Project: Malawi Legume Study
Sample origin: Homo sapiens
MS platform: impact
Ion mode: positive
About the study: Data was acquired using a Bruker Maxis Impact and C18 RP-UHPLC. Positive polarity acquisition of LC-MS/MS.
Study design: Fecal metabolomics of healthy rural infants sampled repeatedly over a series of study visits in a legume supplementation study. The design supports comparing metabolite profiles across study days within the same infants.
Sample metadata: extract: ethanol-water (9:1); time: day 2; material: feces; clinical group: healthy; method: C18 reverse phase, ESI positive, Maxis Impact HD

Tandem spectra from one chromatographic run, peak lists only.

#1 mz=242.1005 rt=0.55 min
109.100 | 1059; 112.993 | 662; 114.092 | 729; 130.936 | 695; 133.138 | 762; 136.086 | 729; 147.041 | 1192; 154.939 | 795; 158.087 | 695; 166.088 | 1324; 177.004 | 662; 181.983 | 662; 189.951 | 994; 190.995 | 662; 197.111 | 563; 197.984 | 994; 199.928 | 563; 200.991 | 695; 202.144 | 828; 205.004 | 927; 218.009 | 729; 242.103 | 9999

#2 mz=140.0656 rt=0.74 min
77.016 | 1022; 79.018 | 2489; 83.047 | 555; 88.024 | 9999; 95.972 | 578; 97.027 | 2688; 97.992 | 1044; 98.029 | 622; 113.965 | 956; 116.003 | 1422; 116.965 | 2023; 118.034 | 489; 119.019 | 666; 129.044 | 1089; 138.023 | 845; 138.049 | 1489; 140.067 | 2600

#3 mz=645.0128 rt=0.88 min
280.895 | 1643; 290.928 | 2215; 298.858 | 1785; 336.096 | 2357; 346.849 | 1643; 355.861 | 1571; 373.873 | 2072; 433.401 | 1785; 446.917 | 1929; 452.991 | 1429; 464.941 | 1714; 481.098 | 1714; 502.988 | 1857; 527.895 | 1500; 541.418 | 1643; 542.157 | 1785; 576.918 | 1714; 602.031 | 1785; 606.234 | 2143; 608.353 | 1500; 642.025 | 1785; 645.011 | 9999

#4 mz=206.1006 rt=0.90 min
118.064 | 1182; 132.079 | 578; 143.074 | 626; 144.082 | 1442; 146.060 | 3576; 147.057 | 419; 159.092 | 1213; 170.060 | 471; 188.071 | 9999; 189.073 | 1293; 206.098 | 503

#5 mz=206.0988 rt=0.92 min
118.066 | 895; 143.072 | 465; 144.080 | 718; 146.060 | 3037; 159.093 | 626; 170.061 | 477; 188.071 | 9999; 189.076 | 1246

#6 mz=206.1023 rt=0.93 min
118.065 | 1622; 143.075 | 459; 144.082 | 1220; 146.059 | 3183; 147.065 | 679; 159.093 | 930; 170.059 | 610; 188.036 | 424; 188.071 | 9999; 189.071 | 1297

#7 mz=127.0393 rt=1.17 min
84.043 | 534; 84.959 | 9257; 102.972 | 2463; 108.041 | 623; 110.968 | 623; 114.022 | 979; 127.039 | 9999

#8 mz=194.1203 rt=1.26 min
95.083 | 812; 127.171 | 649; 132.056 | 682; 133.062 | 1104; 134.017 | 682; 135.031 | 1590; 136.050 | 649; 145.181 | 1136; 151.079 | 649; 152.013 | 779; 153.033 | 1039; 154.968 | 746; 155.059 | 1104; 160.985 | 779; 167.025 | 1817; 170.961 | 1299; 171.957 | 682; 177.063 | 649; 178.016 | 909; 178.983 | 812; 191.115 | 1039; 194.118 | 9999

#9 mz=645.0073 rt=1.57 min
168.008 | 2380; 187.945 | 1973; 234.915 | 1701; 309.891 | 2108; 323.192 | 2312; 365.359 | 2041; 406.859 | 1701; 413.387 | 2041; 437.885 | 1497; 441.363 | 1701; 444.973 | 1905; 468.078 | 1497; 488.421 | 2176; 490.926 | 1633; 514.513 | 2176; 518.086 | 1769; 528.410 | 1497; 533.380 | 3130; 537.916 | 2516; 557.019 | 2176; 561.511 | 1565; 645.012 | 9999

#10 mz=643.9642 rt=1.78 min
211.136 | 5833; 276.089 | 5000; 295.067 | 4374; 303.998 | 5833; 323.903 | 5000; 337.203 | 4374; 385.943 | 5000; 393.029 | 4374; 397.467 | 4374; 398.246 | 4583; 452.688 | 5000; 466.194 | 9999; 470.128 | 4791; 519.114 | 5208; 574.537 | 5416; 576.588 | 4583; 576.849 | 4374; 603.022 | 4791; 634.584 | 6872; 640.997 | 7289; 641.028 | 5000; 641.517 | 4374

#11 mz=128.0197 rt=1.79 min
82.063 | 6574; 97.007 | 9999; 97.027 | 7889; 103.004 | 8679; 107.975 | 6314; 109.025 | 5260; 109.046 | 6574; 114.970 | 6314; 120.022 | 6839; 124.967 | 4210

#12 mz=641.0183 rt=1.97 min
122.869 | 9999; 315.056 | 6816; 324.303 | 6591; 337.211 | 6591; 346.373 | 6137; 377.337 | 5454; 384.853 | 6591; 393.837 | 5454; 401.360 | 7045; 417.505 | 7729; 430.182 | 4772; 460.916 | 6137; 463.118 | 4545; 483.977 | 5908; 490.468 | 7953; 554.420 | 6816; 564.836 | 6591; 567.957 | 4772; 582.023 | 5683; 585.837 | 6137; 602.017 | 7499; 620.650 | 4772

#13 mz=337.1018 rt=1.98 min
124.075 | 310; 125.050 | 292; 139.991 | 210; 168.988 | 274; 182.081 | 511; 182.912 | 246; 206.121 | 292; 216.901 | 237; 221.088 | 228; 235.008 | 237; 263.010 | 246; 265.017 | 210; 276.954 | 210; 277.016 | 219; 281.046 | 246; 288.914 | 237; 292.907 | 210; 306.941 | 219; 307.098 | 265; 309.941 | 210; 331.225 | 219; 337.105 | 9999

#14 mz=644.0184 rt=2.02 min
229.200 | 975; 252.934 | 1069; 254.940 | 818; 272.910 | 786; 303.013 | 1006; 321.014 | 786; 438.012 | 975; 475.223 | 1069; 512.304 | 881; 527.716 | 786; 527.840 | 975; 555.024 | 849; 558.838 | 786; 567.134 | 912; 582.026 | 1257; 602.016 | 881; 622.021 | 1604; 630.989 | 1163; 641.004 | 1195; 641.504 | 1289; 642.010 | 786; 644.010 | 9999

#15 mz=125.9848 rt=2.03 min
83.048 | 716; 84.960 | 9999; 102.971 | 2148

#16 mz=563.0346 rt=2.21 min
157.015 | 823; 271.029 | 640; 272.030 | 439; 293.016 | 9999; 293.215 | 512; 294.014 | 622; 294.982 | 603; 295.013 | 512; 311.029 | 1005; 330.994 | 439; 338.968 | 512; 363.005 | 457; 364.848 | 512; 365.132 | 475; 407.059 | 493; 420.405 | 512; 473.876 | 530; 474.948 | 640; 499.019 | 1261; 517.042 | 567; 521.943 | 457; 560.167 | 439

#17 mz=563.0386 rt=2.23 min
156.010 | 695; 271.029 | 1146; 293.014 | 9999; 294.015 | 1854; 295.007 | 793; 311.025 | 1207; 344.999 | 439; 346.996 | 427; 363.021 | 475

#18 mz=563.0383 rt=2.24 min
178.065 | 489; 202.121 | 700; 213.990 | 424; 292.136 | 424; 293.010 | 9999; 294.016 | 1808; 294.986 | 570; 295.021 | 1009; 311.027 | 716; 315.005 | 537; 363.007 | 554; 363.984 | 489; 364.017 | 407; 379.960 | 554; 385.106 | 424; 406.877 | 424; 422.786 | 537; 462.089 | 472; 466.162 | 570; 466.506 | 424; 506.881 | 424

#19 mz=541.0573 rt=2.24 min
156.009 | 3288; 271.033 | 9999; 272.014 | 410; 272.035 | 928; 273.028 | 1012; 383.472 | 458; 387.071 | 410; 388.454 | 470; 388.962 | 530; 507.987 | 494

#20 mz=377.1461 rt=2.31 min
126.063 | 744; 151.053 | 606; 163.056 | 633; 163.950 | 661; 172.053 | 633; 172.086 | 1102; 174.092 | 606; 243.087 | 2920; 244.945 | 854; 248.981 | 799; 249.065 | 744; 271.930 | 661; 288.887 | 661; 328.967 | 716; 331.212 | 964; 337.195 | 633; 346.980 | 688; 355.198 | 716; 358.105 | 881; 371.004 | 633; 373.980 | 964; 377.150 | 9999

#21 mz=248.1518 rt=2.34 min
107.051 | 648; 120.059 | 799; 127.084 | 626; 155.117 | 3435; 171.016 | 691; 172.142 | 605; 179.037 | 691; 179.088 | 1080; 181.065 | 1361; 196.121 | 583; 197.099 | 669; 207.054 | 778; 211.078 | 605; 225.090 | 9999; 225.187 | 605; 227.096 | 713; 227.142 | 799; 229.201 | 3672; 230.207 | 842; 234.153 | 713; 240.110 | 799; 248.152 | 7280

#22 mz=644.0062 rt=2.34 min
235.012 | 543; 286.039 | 769; 299.806 | 633; 349.204 | 724; 362.969 | 724; 385.843 | 656; 428.909 | 769; 430.975 | 565; 432.923 | 543; 443.748 | 995; 468.894 | 814; 478.923 | 565; 480.875 | 565; 483.244 | 633; 496.393 | 1086; 504.835 | 588; 536.847 | 746; 546.964 | 588; 602.017 | 950; 618.665 | 679; 641.016 | 588; 644.011 | 9999

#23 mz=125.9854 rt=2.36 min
84.959 | 9999; 90.899 | 456; 102.970 | 1065; 109.033 | 761; 124.054 | 826

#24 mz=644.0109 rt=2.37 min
306.972 | 656; 315.287 | 735; 410.920 | 735; 418.706 | 814; 428.760 | 840; 444.393 | 971; 469.707 | 840; 483.378 | 630; 503.995 | 735; 517.543 | 761; 535.239 | 840; 573.969 | 656; 574.526 | 1128; 594.559 | 656; 597.893 | 735; 602.010 | 997; 622.025 | 1023; 623.300 | 682; 625.123 | 761; 641.010 | 630; 642.335 | 682; 644.013 | 9999

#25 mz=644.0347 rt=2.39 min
213.054 | 5790; 249.117 | 4736; 282.051 | 3860; 310.801 | 4912; 373.068 | 4209; 385.345 | 5615; 390.901 | 5263; 396.273 | 4736; 399.972 | 4736; 407.875 | 4384; 446.922 | 6139; 453.022 | 5790; 459.972 | 6139; 493.973 | 5439; 503.465 | 4736; 547.533 | 6490; 574.982 | 4560; 597.077 | 4912; 602.022 | 5615; 605.072 | 5615; 641.001 | 9999; 641.423 | 4384

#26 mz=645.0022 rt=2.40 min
140.059 | 6806; 163.082 | 5106; 172.069 | 7447; 194.049 | 6593; 201.124 | 4893; 240.145 | 6806; 249.003 | 6171; 358.390 | 5106; 374.898 | 8082; 375.833 | 6806; 401.896 | 7869; 424.895 | 7234; 441.156 | 5106; 475.072 | 6806; 478.573 | 9999; 511.042 | 5320; 514.839 | 4893; 562.047 | 8082; 573.679 | 5744; 584.789 | 7234; 615.889 | 5320; 641.522 | 6806

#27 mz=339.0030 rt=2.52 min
118.044 | 735; 132.085 | 529; 158.095 | 713; 161.011 | 621; 180.946 | 897; 199.051 | 782; 199.183 | 621; 222.891 | 552; 236.059 | 621; 237.974 | 621; 252.108 | 621; 252.144 | 644; 252.910 | 690; 257.978 | 666; 275.978 | 1172; 280.999 | 735; 287.044 | 713; 303.969 | 552; 313.158 | 690; 321.977 | 3081; 323.980 | 828; 337.104 | 9999

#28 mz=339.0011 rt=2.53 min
120.077 | 710; 127.034 | 466; 152.082 | 532; 152.926 | 931; 169.040 | 554; 214.920 | 576; 231.063 | 554; 244.002 | 466; 245.152 | 488; 245.988 | 488; 247.108 | 687; 267.942 | 576; 288.903 | 687; 294.971 | 1219; 295.967 | 532; 319.986 | 687; 321.982 | 4677; 324.976 | 488; 325.138 | 643; 337.106 | 9999; 337.178 | 488; 337.213 | 798

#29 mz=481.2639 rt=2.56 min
159.009 | 854; 187.985 | 823; 212.867 | 728; 243.744 | 1171; 305.966 | 1266; 310.868 | 823; 328.038 | 791; 336.076 | 791; 346.764 | 1139; 353.998 | 1012; 368.089 | 791; 376.682 | 1645; 387.998 | 918; 390.004 | 886; 394.952 | 918; 414.893 | 759; 417.991 | 759; 423.360 | 1139; 460.976 | 981; 464.851 | 886; 478.277 | 791; 481.267 | 9999

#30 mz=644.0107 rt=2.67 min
160.080 | 725; 210.925 | 876; 220.027 | 755; 225.856 | 876; 272.088 | 846; 331.160 | 815; 364.929 | 785; 416.991 | 906; 439.186 | 846; 457.153 | 1027; 472.651 | 1088; 517.453 | 1360; 527.099 | 846; 527.670 | 936; 533.194 | 1148; 552.787 | 815; 558.315 | 755; 567.567 | 755; 584.578 | 1117; 585.738 | 755; 603.355 | 936; 644.011 | 9999

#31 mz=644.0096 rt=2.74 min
203.101 | 945; 237.048 | 831; 242.958 | 831; 343.138 | 945; 385.830 | 1031; 415.052 | 917; 435.889 | 1146; 436.069 | 1461; 489.122 | 802; 498.384 | 917; 499.271 | 974; 500.039 | 888; 507.602 | 802; 530.056 | 888; 541.884 | 831; 562.561 | 888; 574.989 | 917; 583.325 | 802; 602.025 | 1060; 603.000 | 774; 622.029 | 1003; 644.011 | 9999

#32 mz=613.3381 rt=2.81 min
84.080 | 745; 120.082 | 823; 180.937 | 874; 200.072 | 668; 215.149 | 643; 262.100 | 745; 302.894 | 668; 384.871 | 720; 402.131 | 745; 406.229 | 745; 490.457 | 668; 490.927 | 848; 496.057 | 848; 499.982 | 745; 500.045 | 1105; 508.822 | 1003; 514.858 | 900; 554.107 | 848; 555.029 | 925; 564.404 | 745; 566.610 | 720; 613.333 | 9999

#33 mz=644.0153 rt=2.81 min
208.925 | 7948; 215.994 | 7180; 231.080 | 6409; 261.007 | 6664; 274.147 | 6664; 314.828 | 7948; 331.178 | 6922; 446.995 | 6664; 473.891 | 9999; 484.954 | 8457; 514.019 | 6664; 519.789 | 6664; 529.335 | 6922; 551.627 | 8199; 566.469 | 6664; 579.812 | 7180; 614.532 | 7948; 622.023 | 8199; 627.187 | 7180; 629.262 | 8973; 641.021 | 8973; 641.200 | 9225

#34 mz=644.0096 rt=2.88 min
182.997 | 797; 219.976 | 1196; 226.118 | 797; 263.080 | 831; 263.141 | 831; 326.791 | 1295; 399.400 | 864; 409.877 | 1063; 425.162 | 1295; 445.319 | 797; 466.194 | 1262; 479.205 | 831; 487.440 | 1362; 501.477 | 1329; 542.943 | 797; 551.939 | 864; 567.588 | 864; 571.037 | 964; 594.435 | 897; 601.898 | 797; 625.320 | 1030; 644.010 | 9999

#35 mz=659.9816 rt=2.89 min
229.152 | 748; 291.921 | 1329; 293.013 | 776; 313.132 | 997; 313.828 | 1025; 314.219 | 803; 321.946 | 942; 343.923 | 914; 344.881 | 720; 348.080 | 831; 360.196 | 1274; 400.121 | 748; 490.664 | 803; 522.556 | 693; 551.343 | 748; 559.587 | 1025; 567.000 | 831; 574.447 | 720; 608.627 | 748; 634.724 | 942; 657.367 | 9999; 658.372 | 3740

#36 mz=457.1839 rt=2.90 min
129.101 | 950; 140.850 | 1039; 164.070 | 1365; 215.002 | 979; 228.080 | 1839; 235.870 | 920; 286.958 | 1009; 287.978 | 950; 299.136 | 950; 332.099 | 9999; 333.105 | 1276; 339.228 | 1187; 369.088 | 920; 372.352 | 890; 375.710 | 1098; 377.020 | 1276; 392.317 | 890; 412.947 | 890; 413.029 | 1068; 431.996 | 920; 438.982 | 950; 455.170 | 950

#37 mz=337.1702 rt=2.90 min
121.087 | 1693; 124.077 | 2077; 128.986 | 1923; 136.071 | 1616; 164.071 | 9999; 165.069 | 1923; 170.965 | 1693; 182.078 | 5076; 207.053 | 2154; 207.084 | 1538; 237.004 | 1616; 241.974 | 2308; 247.085 | 2692; 266.119 | 1770; 266.900 | 1770; 267.910 | 2000; 275.091 | 1693; 319.166 | 2000; 328.969 | 2461; 331.221 | 3076; 333.383 | 3693; 337.172 | 2999

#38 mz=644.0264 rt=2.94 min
127.048 | 6500; 166.101 | 6500; 204.088 | 5750; 251.893 | 6249; 295.028 | 5750; 300.072 | 7248; 332.996 | 5750; 423.917 | 6249; 445.381 | 7248; 489.999 | 6500; 494.587 | 8498; 498.021 | 9999; 518.883 | 7003; 521.695 | 7248; 534.729 | 7248; 539.535 | 7248; 545.052 | 8253; 573.496 | 6500; 601.435 | 6500; 609.323 | 7499; 640.006 | 6752; 641.001 | 9000

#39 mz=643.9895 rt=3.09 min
265.946 | 3610; 290.981 | 4444; 354.158 | 4165; 359.105 | 4582; 402.926 | 3610; 412.791 | 3889; 424.976 | 3472; 430.068 | 4723; 432.052 | 4306; 434.912 | 4444; 462.026 | 3610; 491.975 | 3472; 494.020 | 3610; 513.072 | 3889; 525.228 | 4027; 526.431 | 4027; 530.225 | 4723; 586.004 | 3610; 602.015 | 9306; 622.552 | 3472; 625.042 | 3751; 640.996 | 9999

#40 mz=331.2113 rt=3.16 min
91.054 | 423; 105.031 | 338; 119.090 | 507; 152.831 | 727; 167.065 | 558; 173.006 | 321; 218.003 | 474; 227.205 | 575; 229.034 | 288; 231.056 | 491; 241.017 | 305; 255.924 | 389; 263.965 | 372; 271.757 | 355; 272.950 | 372; 296.278 | 406; 301.169 | 457; 308.965 | 321; 313.227 | 355; 326.912 | 406; 329.185 | 1150; 331.209 | 9999

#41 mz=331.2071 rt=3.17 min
89.060 | 355; 102.089 | 355; 116.005 | 370; 136.059 | 355; 149.059 | 1020; 150.057 | 414; 158.930 | 503; 165.049 | 399; 198.966 | 340; 226.908 | 399; 245.925 | 414; 247.252 | 680; 254.056 | 399; 268.139 | 370; 270.932 | 444; 277.193 | 384; 282.962 | 399; 293.916 | 370; 304.174 | 473; 319.026 | 384; 329.200 | 1420; 331.209 | 9999

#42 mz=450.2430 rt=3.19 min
129.105 | 619; 133.106 | 677; 160.949 | 657; 166.092 | 600; 177.031 | 716; 263.961 | 600; 275.269 | 677; 303.169 | 735; 303.195 | 657; 374.011 | 657; 387.129 | 561; 393.943 | 754; 401.278 | 657; 407.888 | 638; 410.695 | 619; 411.106 | 619; 414.118 | 754; 425.033 | 657; 430.711 | 619; 447.237 | 967; 447.734 | 1412; 450.245 | 9999

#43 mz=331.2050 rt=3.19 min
87.058 | 917; 149.061 | 642; 185.109 | 826; 187.059 | 612; 192.906 | 612; 194.152 | 887; 199.175 | 1040; 209.026 | 642; 216.066 | 642; 230.984 | 642; 232.972 | 673; 251.934 | 703; 260.914 | 703; 261.103 | 978; 261.991 | 765; 300.953 | 642; 301.184 | 1254; 303.855 | 887; 306.804 | 550; 313.128 | 734; 329.189 | 2232; 331.210 | 9999

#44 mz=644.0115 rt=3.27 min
246.875 | 1172; 263.941 | 912; 285.976 | 1140; 289.018 | 912; 296.092 | 912; 364.142 | 1140; 378.192 | 879; 404.901 | 1108; 414.770 | 879; 426.935 | 1759; 445.886 | 977; 452.478 | 847; 472.276 | 847; 476.371 | 1628; 512.884 | 1042; 540.005 | 912; 545.955 | 879; 547.167 | 1172; 602.199 | 879; 621.011 | 945; 640.987 | 1661; 644.012 | 9999

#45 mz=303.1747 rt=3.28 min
81.052 | 564; 101.053 | 543; 120.084 | 626; 124.076 | 710; 171.060 | 877; 177.005 | 668; 179.099 | 647; 180.103 | 9999; 181.104 | 2337; 185.077 | 543; 191.027 | 773; 191.109 | 501; 198.058 | 584; 200.953 | 751; 229.142 | 981; 245.996 | 773; 247.047 | 668; 264.998 | 668; 268.004 | 647; 274.067 | 689; 291.951 | 605; 301.162 | 584

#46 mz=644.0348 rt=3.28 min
294.221 | 4284; 305.066 | 4819; 335.153 | 4284; 357.061 | 5000; 384.150 | 4642; 390.424 | 4461; 406.845 | 4284; 420.942 | 4284; 436.935 | 9815; 451.033 | 4642; 456.515 | 4284; 457.428 | 4461; 482.497 | 4461; 491.325 | 5534; 503.956 | 6603; 514.707 | 6426; 524.274 | 5534; 557.990 | 7138; 572.990 | 5711; 578.920 | 6069; 597.924 | 7138; 609.228 | 9999

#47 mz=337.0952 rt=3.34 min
105.008 | 7365; 124.076 | 6313; 126.055 | 5526; 186.095 | 9999; 190.059 | 6052; 195.014 | 6313; 204.084 | 6052; 219.874 | 6052; 223.009 | 6578; 233.080 | 7365; 236.954 | 6052; 268.937 | 6313; 274.060 | 6578; 275.152 | 7101; 282.029 | 6313; 288.908 | 8153; 302.121 | 5787; 319.189 | 7895; 322.027 | 7101; 323.946 | 6052; 324.286 | 8417; 335.220 | 7101

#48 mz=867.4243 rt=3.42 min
146.940 | 1565; 204.084 | 816; 225.089 | 816; 303.171 | 1700; 437.467 | 1224; 440.185 | 9999; 469.926 | 1055; 483.465 | 884; 492.218 | 1055; 512.476 | 816; 600.093 | 918; 622.030 | 1462; 674.346 | 1565; 690.351 | 884; 700.189 | 1258; 713.213 | 986; 727.805 | 850; 732.551 | 1020; 734.304 | 918; 741.879 | 850; 780.061 | 918; 867.419 | 2007

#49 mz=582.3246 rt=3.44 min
134.089 | 942; 154.942 | 685; 160.116 | 557; 176.036 | 792; 188.105 | 578; 219.063 | 749; 288.931 | 600; 300.193 | 578; 337.104 | 578; 345.991 | 921; 375.882 | 664; 414.991 | 900; 438.117 | 985; 447.113 | 707; 453.495 | 600; 488.848 | 621; 495.462 | 578; 505.423 | 749; 522.001 | 835; 579.308 | 835; 580.350 | 664; 582.322 | 9999

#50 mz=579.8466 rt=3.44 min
86.098 | 3034; 89.058 | 3708; 155.028 | 2922; 177.114 | 5844; 207.050 | 3147; 239.165 | 2922; 298.173 | 3596; 331.980 | 3708; 336.907 | 2810; 401.071 | 3034; 417.084 | 3596; 418.395 | 3484; 430.868 | 2810; 450.146 | 3147; 452.239 | 2922; 494.385 | 5170; 512.176 | 3596; 524.823 | 3596; 538.194 | 3933; 559.571 | 3708; 578.222 | 3034; 579.841 | 9999

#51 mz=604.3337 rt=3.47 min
177.115 | 1369; 181.096 | 833; 189.232 | 1250; 215.075 | 744; 229.006 | 774; 274.064 | 804; 379.434 | 833; 401.653 | 774; 421.125 | 863; 443.942 | 863; 449.015 | 1190; 462.164 | 1042; 489.210 | 774; 499.541 | 1042; 506.928 | 833; 543.466 | 893; 544.415 | 833; 546.629 | 1190; 571.345 | 774; 593.851 | 1250; 601.342 | 1071; 604.335 | 9999

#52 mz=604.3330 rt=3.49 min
133.088 | 1633; 134.093 | 1267; 163.057 | 867; 177.109 | 1333; 185.134 | 1166; 189.104 | 1067; 204.878 | 867; 210.118 | 933; 253.141 | 1033; 283.154 | 1000; 326.100 | 1000; 330.122 | 867; 332.038 | 900; 332.883 | 1067; 351.677 | 900; 371.185 | 1067; 375.235 | 1067; 394.914 | 1300; 423.392 | 1000; 465.145 | 1100; 593.851 | 1500; 604.332 | 9999

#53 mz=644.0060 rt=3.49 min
164.098 | 1114; 273.087 | 654; 303.179 | 581; 327.129 | 678; 354.998 | 799; 431.955 | 751; 432.101 | 823; 457.992 | 654; 460.367 | 654; 468.515 | 654; 489.391 | 823; 496.985 | 654; 517.980 | 1114; 522.833 | 605; 538.057 | 799; 549.980 | 799; 568.440 | 629; 573.594 | 751; 587.013 | 654; 602.033 | 847; 606.986 | 629; 644.015 | 9999

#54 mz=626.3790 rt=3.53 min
221.137 | 446; 247.934 | 662; 265.167 | 422; 289.943 | 410; 290.924 | 451; 309.954 | 481; 331.951 | 792; 541.005 | 662; 622.038 | 1137; 623.031 | 9999; 624.035 | 2790

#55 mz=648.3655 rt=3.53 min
89.058 | 759; 101.096 | 983; 262.127 | 843; 326.870 | 787; 337.120 | 1095; 348.211 | 815; 348.977 | 927; 356.409 | 871; 397.988 | 1039; 416.760 | 899; 446.924 | 899; 467.148 | 1067; 476.307 | 843; 479.191 | 843; 497.187 | 1095; 557.400 | 955; 568.940 | 815; 583.562 | 787; 587.124 | 1152; 645.361 | 1938; 646.389 | 899; 648.368 | 9999

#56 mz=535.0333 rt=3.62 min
183.956 | 1507; 188.075 | 4087; 201.962 | 2203; 278.989 | 1942; 285.957 | 1102; 293.954 | 2087; 302.988 | 4841; 303.991 | 1160; 311.972 | 1130; 315.138 | 1188; 347.978 | 1651; 348.977 | 2492; 349.978 | 2754; 354.960 | 1535; 371.201 | 1218; 429.231 | 1942; 446.059 | 1044; 454.452 | 1130; 483.268 | 3015; 484.707 | 1014; 489.215 | 1044; 535.038 | 9999

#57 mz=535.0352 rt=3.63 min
123.983 | 345; 142.072 | 487; 183.952 | 772; 188.075 | 2406; 201.966 | 892; 276.928 | 427; 278.987 | 825; 293.958 | 577; 301.980 | 884; 302.987 | 2878; 303.986 | 487; 304.990 | 352; 319.993 | 652; 346.974 | 405; 347.971 | 674; 348.977 | 2661; 349.978 | 854; 350.974 | 480; 411.230 | 397; 465.252 | 570; 533.035 | 510; 535.034 | 9999

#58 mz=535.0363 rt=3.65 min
183.952 | 3083; 188.052 | 1083; 188.077 | 2805; 246.053 | 1888; 246.897 | 1139; 265.055 | 1111; 267.969 | 1194; 277.987 | 1139; 283.874 | 1083; 302.987 | 3833; 303.983 | 1250; 348.975 | 7778; 350.966 | 1306; 411.217 | 1194; 429.240 | 1000; 446.002 | 972; 447.250 | 1028; 467.261 | 972; 483.267 | 3889; 511.252 | 2805; 512.258 | 1166; 535.034 | 9999

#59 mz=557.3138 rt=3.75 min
89.061 | 2357; 102.061 | 1448; 133.085 | 6264; 166.088 | 2020; 173.017 | 1750; 175.100 | 1650; 177.113 | 3132; 188.104 | 1279; 190.220 | 1717; 232.130 | 3232; 254.138 | 1919; 377.849 | 1279; 442.318 | 1413; 452.551 | 1515; 474.660 | 1212; 481.505 | 1413; 502.237 | 1346; 525.302 | 1178; 550.308 | 1212; 555.306 | 6498; 555.638 | 8149; 557.309 | 9999

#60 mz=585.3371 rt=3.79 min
89.059 | 6344; 133.085 | 3750; 144.078 | 3461; 151.098 | 3077; 210.113 | 6824; 221.140 | 7019; 225.142 | 3941; 296.917 | 3077; 319.182 | 3366; 325.073 | 3269; 329.141 | 3461; 343.166 | 9999; 386.170 | 3461; 410.889 | 3750; 427.213 | 3077; 435.238 | 3172; 501.009 | 4327; 509.233 | 3461; 566.732 | 3558; 579.341 | 3941; 583.231 | 3172; 585.335 | 8844

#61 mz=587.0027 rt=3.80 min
89.060 | 889; 124.082 | 1008; 133.084 | 724; 177.112 | 522; 188.088 | 623; 210.112 | 413; 243.117 | 504; 282.137 | 440; 343.165 | 9999; 344.166 | 641; 378.081 | 403; 508.019 | 440; 584.653 | 586; 587.000 | 1072

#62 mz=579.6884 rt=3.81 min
87.043 | 2588; 89.059 | 7284; 102.066 | 2275; 107.073 | 939; 111.078 | 918; 124.079 | 835; 133.086 | 9999; 146.096 | 2066; 155.101 | 2986; 161.124 | 1023; 164.105 | 1086; 177.114 | 4362; 188.105 | 1148; 199.124 | 1461; 221.140 | 2881; 222.141 | 1086; 265.172 | 1357; 407.740 | 898; 423.961 | 877; 455.204 | 814; 541.813 | 856; 556.265 | 1064

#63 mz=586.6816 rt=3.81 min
89.061 | 1842; 124.079 | 620; 133.087 | 2387; 164.077 | 677; 175.103 | 601; 177.107 | 1241; 195.803 | 827; 199.115 | 639; 200.137 | 771; 210.117 | 639; 211.123 | 1147; 272.975 | 752; 281.097 | 940; 343.168 | 9999; 344.167 | 1222; 430.247 | 808; 466.228 | 940; 499.149 | 695; 543.666 | 677; 548.872 | 695; 556.474 | 808; 584.671 | 827
